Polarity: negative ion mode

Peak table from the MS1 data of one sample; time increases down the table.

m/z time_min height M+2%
101.932 9.23 7.1e0 -
163.857 9.23 1.6e1 -
510.027 9.23 1.4e1 -
206.974 9.23 1.2e1 -
176.821 9.23 5.1e0 -
102.945 9.24 2.4e1 -
143.865 9.24 1.0e1 -
512.023 9.24 1.0e1 -
126.888 9.24 4.1e0 -
174.832 9.25 2.4e1 -
520.052 9.25 1.9e1 -
221.149 9.25 1.3e1 -
195.809 9.26 2.7e1 -
159.867 9.27 1.8e1 -
221.155 9.27 8.8e0 -
134.988 9.28 7.1e0 -
168.837 9.28 3.5e1 -
512.042 9.29 8.4e0 -
145.928 9.30 1.1e1 -
124.894 9.32 6.1e0 -
183.011 9.33 1.7e1 -
197.807 9.34 4.9e1 -
199.806 9.34 2.2e1 -
178.976 9.34 1.2e1 -
141.867 9.35 1.4e1 -
173.868 9.35 1.0e1 -
114.933 9.35 9.1e0 -
141.863 9.36 1.6e1 -
100.929 9.36 1.6e1 -
103.922 9.36 1.4e1 -
168.987 9.36 7.1e0 -
128.930 9.36 5.1e0 -
187.847 9.38 1.1e1 -
122.894 9.38 8.1e0 -
170.833 9.39 5.2e1 -
157.862 9.39 1.2e1 -
159.864 9.39 1.2e1 -
136.873 9.39 1.2e1 -
176.822 9.39 6.1e0 -
169.898 9.39 4.1e0 -
126.882 9.39 4.1e0 -
162.982 9.41 1.1e1 -
127.870 9.42 2.6e1 -
103.919 9.42 8.1e0 -
457.806 9.42 4.1e0 -
142.877 9.43 4.1e0 -
168.835 9.44 3.2e1 -
141.870 9.44 1.2e1 -
118.929 9.44 1.0e1 -
125.909 9.44 9.1e0 -
114.939 9.45 1.3e1 -
101.941 9.45 6.7e0 -
195.808 9.45 4.5e1 -
117.926 9.45 2.3e1 -
122.892 9.47 9.1e0 -
174.824 9.48 1.6e1 -
309.167 9.48 5.1e0 -
217.854 9.48 5.1e0 -
183.010 9.49 1.5e1 -
145.930 9.49 1.4e1 -
134.989 9.49 1.0e1 -
207.833 9.49 8.1e0 -
125.873 9.50 4.8e1 -
146.933 9.50 1.2e1 -
138.867 9.50 7.1e0 -
115.919 9.50 3.7e1 -
100.933 9.51 1.8e1 -
161.862 9.51 1.5e1 -
103.917 9.51 8.2e0 -
186.881 9.51 5.1e0 -
163.863 9.52 1.3e1 -
178.969 9.52 1.0e1 -
179.838 9.52 7.8e0 -
215.864 9.52 4.1e0 -
199.804 9.53 3.2e1 -
162.981 9.53 1.2e1 -
141.870 9.53 1.1e1 -
368.973 9.54 3.3e1 -
115.916 9.55 3.2e1 -
188.844 9.55 5.1e0 -
128.872 9.55 4.1e0 -
157.857 9.55 4.1e0 -
102.946 9.56 2.4e1 -
174.829 9.56 2.1e1 -
314.743 9.56 6.1e0 -
405.257 9.56 5.1e0 -
137.010 9.57 3.7e1 -
162.839 9.58 3.9e1 -
118.992 9.58 1.1e1 -
135.900 9.58 9.1e0 -
122.894 9.61 6.1e0 -
174.834 9.61 1.3e1 -
183.014 9.62 1.4e1 -
188.840 9.63 6.1e0 -
485.289 9.65 6.1e0 -
125.871 9.66 4.2e1 -
199.805 9.66 3.0e1 -
127.872 9.66 2.7e1 -
177.850 9.66 8.5e0 -
176.830 9.66 8.1e0 -
